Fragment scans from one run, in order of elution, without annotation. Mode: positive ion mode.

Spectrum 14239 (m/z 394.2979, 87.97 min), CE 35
<msms>
<pt mz="148.8191" intensity="58"/>
<pt mz="197.0592" intensity="39"/>
<pt mz="215.0444" intensity="48"/>
<pt mz="231.1790" intensity="12"/>
<pt mz="314.2563" intensity="13"/>
<pt mz="337.9582" intensity="20"/>
<pt mz="341.3116" intensity="52"/>
<pt mz="353.3670" intensity="24"/>
<pt mz="376.1327" intensity="100"/>
<pt mz="377.4535" intensity="77"/>
</msms>

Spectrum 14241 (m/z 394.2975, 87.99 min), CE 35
<msms>
<pt mz="151.1755" intensity="6"/>
<pt mz="185.2390" intensity="13"/>
<pt mz="208.0295" intensity="11"/>
<pt mz="214.9676" intensity="13"/>
<pt mz="217.2406" intensity="8"/>
<pt mz="272.0494" intensity="43"/>
<pt mz="300.3499" intensity="7"/>
<pt mz="330.2892" intensity="16"/>
<pt mz="341.3827" intensity="100"/>
<pt mz="353.3177" intensity="9"/>
<pt mz="358.0381" intensity="31"/>
<pt mz="358.8583" intensity="17"/>
<pt mz="376.1291" intensity="64"/>
<pt mz="377.2301" intensity="37"/>
</msms>

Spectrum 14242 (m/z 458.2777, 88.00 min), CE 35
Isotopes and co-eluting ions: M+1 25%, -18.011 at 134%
<msms>
<pt mz="159.0739" intensity="41"/>
<pt mz="197.2280" intensity="31"/>
<pt mz="241.0600" intensity="32"/>
<pt mz="312.8102" intensity="34"/>
<pt mz="380.3238" intensity="41"/>
<pt mz="412.2281" intensity="43"/>
<pt mz="427.2898" intensity="16"/>
<pt mz="440.1308" intensity="100"/>
<pt mz="441.5079" intensity="45"/>
</msms>

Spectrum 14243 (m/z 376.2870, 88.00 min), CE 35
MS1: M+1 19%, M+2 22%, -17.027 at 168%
<msms>
<pt mz="140.9545" intensity="5"/>
<pt mz="156.8100" intensity="2"/>
<pt mz="179.1437" intensity="3"/>
<pt mz="209.2439" intensity="4"/>
<pt mz="253.2883" intensity="3"/>
<pt mz="254.9576" intensity="13"/>
<pt mz="272.2100" intensity="3"/>
<pt mz="281.3497" intensity="5"/>
<pt mz="309.1873" intensity="10"/>
<pt mz="311.8148" intensity="5"/>
<pt mz="321.1319" intensity="12"/>
<pt mz="326.9982" intensity="31"/>
<pt mz="341.0412" intensity="100"/>
<pt mz="341.6774" intensity="2"/>
<pt mz="345.3578" intensity="4"/>
<pt mz="348.2451" intensity="2"/>
<pt mz="357.7312" intensity="3"/>
<pt mz="359.1925" intensity="39"/>
</msms>

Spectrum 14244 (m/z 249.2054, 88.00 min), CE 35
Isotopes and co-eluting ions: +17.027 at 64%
<msms>
<pt mz="109.1239" intensity="2"/>
<pt mz="112.9504" intensity="1"/>
<pt mz="115.0056" intensity="29"/>
<pt mz="116.8360" intensity="5"/>
<pt mz="151.0938" intensity="1"/>
<pt mz="166.8814" intensity="1"/>
<pt mz="170.9159" intensity="1"/>
<pt mz="172.9889" intensity="100"/>
<pt mz="174.9135" intensity="14"/>
<pt mz="176.1063" intensity="8"/>
<pt mz="189.2346" intensity="3"/>
<pt mz="193.1385" intensity="2"/>
<pt mz="205.1021" intensity="1"/>
<pt mz="221.1613" intensity="1"/>
<pt mz="230.9848" intensity="17"/>
<pt mz="236.8260" intensity="3"/>
</msms>

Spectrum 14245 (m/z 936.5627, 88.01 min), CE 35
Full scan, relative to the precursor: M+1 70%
<msms>
<pt mz="295.1935" intensity="10"/>
<pt mz="308.9354" intensity="16"/>
<pt mz="343.2684" intensity="11"/>
<pt mz="373.0317" intensity="7"/>
<pt mz="399.1583" intensity="8"/>
<pt mz="441.5247" intensity="18"/>
<pt mz="460.7365" intensity="3"/>
<pt mz="492.2263" intensity="2"/>
<pt mz="559.5520" intensity="7"/>
<pt mz="621.4224" intensity="9"/>
<pt mz="636.7470" intensity="8"/>
<pt mz="820.8043" intensity="9"/>
<pt mz="831.1198" intensity="8"/>
<pt mz="831.8618" intensity="6"/>
<pt mz="900.1495" intensity="7"/>
<pt mz="918.5543" intensity="8"/>
<pt mz="919.3929" intensity="100"/>
</msms>

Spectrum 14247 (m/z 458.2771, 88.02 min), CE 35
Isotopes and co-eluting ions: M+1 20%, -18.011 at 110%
<msms>
<pt mz="327.3504" intensity="45"/>
<pt mz="405.1382" intensity="62"/>
<pt mz="412.2333" intensity="72"/>
<pt mz="426.9298" intensity="100"/>
<pt mz="440.0448" intensity="76"/>
</msms>

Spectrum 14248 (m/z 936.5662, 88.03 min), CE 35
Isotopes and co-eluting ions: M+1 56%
<msms>
<pt mz="308.9952" intensity="100"/>
<pt mz="539.5326" intensity="70"/>
</msms>

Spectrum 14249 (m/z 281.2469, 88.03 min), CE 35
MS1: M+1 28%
<msms>
<pt mz="105.1282" intensity="10"/>
<pt mz="109.0799" intensity="4"/>
<pt mz="119.0339" intensity="2"/>
<pt mz="121.1481" intensity="3"/>
<pt mz="132.8263" intensity="4"/>
<pt mz="135.0787" intensity="2"/>
<pt mz="137.1171" intensity="3"/>
<pt mz="139.0863" intensity="3"/>
<pt mz="140.9737" intensity="4"/>
<pt mz="147.1199" intensity="3"/>
<pt mz="169.1094" intensity="19"/>
<pt mz="175.0647" intensity="4"/>
<pt mz="183.1251" intensity="10"/>
<pt mz="199.0569" intensity="3"/>
<pt mz="205.0623" intensity="10"/>
<pt mz="208.8975" intensity="3"/>
<pt mz="211.1556" intensity="7"/>
<pt mz="221.2313" intensity="6"/>
<pt mz="223.1446" intensity="29"/>
<pt mz="225.0009" intensity="2"/>
<pt mz="239.2259" intensity="13"/>
<pt mz="263.3100" intensity="100"/>
</msms>

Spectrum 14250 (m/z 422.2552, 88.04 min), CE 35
<msms>
<pt mz="159.0409" intensity="12"/>
<pt mz="160.9664" intensity="12"/>
<pt mz="185.1944" intensity="11"/>
<pt mz="215.0184" intensity="32"/>
<pt mz="217.1323" intensity="16"/>
<pt mz="231.0467" intensity="34"/>
<pt mz="254.9754" intensity="35"/>
<pt mz="265.0722" intensity="100"/>
<pt mz="278.0923" intensity="32"/>
<pt mz="284.9492" intensity="23"/>
<pt mz="305.1697" intensity="7"/>
<pt mz="327.1671" intensity="11"/>
<pt mz="329.7292" intensity="19"/>
<pt mz="347.6987" intensity="7"/>
<pt mz="357.2783" intensity="11"/>
<pt mz="387.0142" intensity="35"/>
<pt mz="403.3568" intensity="51"/>
<pt mz="404.2934" intensity="81"/>
</msms>

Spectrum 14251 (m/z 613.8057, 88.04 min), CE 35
<msms>
<pt mz="281.1936" intensity="11"/>
<pt mz="299.0556" intensity="11"/>
<pt mz="337.2612" intensity="15"/>
<pt mz="359.2470" intensity="22"/>
<pt mz="375.4214" intensity="10"/>
<pt mz="407.8267" intensity="12"/>
<pt mz="439.1941" intensity="27"/>
<pt mz="468.0358" intensity="14"/>
<pt mz="488.2151" intensity="25"/>
<pt mz="508.4391" intensity="12"/>
<pt mz="523.3633" intensity="29"/>
<pt mz="524.3055" intensity="15"/>
<pt mz="546.4816" intensity="22"/>
<pt mz="549.4536" intensity="16"/>
<pt mz="555.8527" intensity="26"/>
<pt mz="568.4857" intensity="20"/>
<pt mz="569.5063" intensity="17"/>
<pt mz="571.8817" intensity="27"/>
<pt mz="576.8620" intensity="27"/>
<pt mz="578.3819" intensity="17"/>
<pt mz="594.8535" intensity="16"/>
<pt mz="596.4078" intensity="100"/>
</msms>

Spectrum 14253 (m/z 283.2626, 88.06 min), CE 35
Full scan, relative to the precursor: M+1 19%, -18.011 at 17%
<msms>
<pt mz="82.9413" intensity="3"/>
<pt mz="92.9450" intensity="6"/>
<pt mz="96.9643" intensity="3"/>
<pt mz="100.9443" intensity="8"/>
<pt mz="108.9521" intensity="9"/>
<pt mz="120.9957" intensity="4"/>
<pt mz="123.0366" intensity="4"/>
<pt mz="134.9945" intensity="8"/>
<pt mz="137.0488" intensity="3"/>
<pt mz="148.9907" intensity="14"/>
<pt mz="154.9947" intensity="4"/>
<pt mz="157.1975" intensity="4"/>
<pt mz="177.1439" intensity="6"/>
<pt mz="183.0742" intensity="5"/>
<pt mz="191.1378" intensity="3"/>
<pt mz="197.1142" intensity="4"/>
<pt mz="200.9053" intensity="3"/>
<pt mz="237.1137" intensity="3"/>
<pt mz="239.2437" intensity="3"/>
<pt mz="241.1300" intensity="4"/>
<pt mz="247.1850" intensity="55"/>
<pt mz="265.1516" intensity="100"/>
</msms>

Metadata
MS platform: LTQ-FT (Thermo Fisher Scientific)
Sample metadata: blank injection
Project: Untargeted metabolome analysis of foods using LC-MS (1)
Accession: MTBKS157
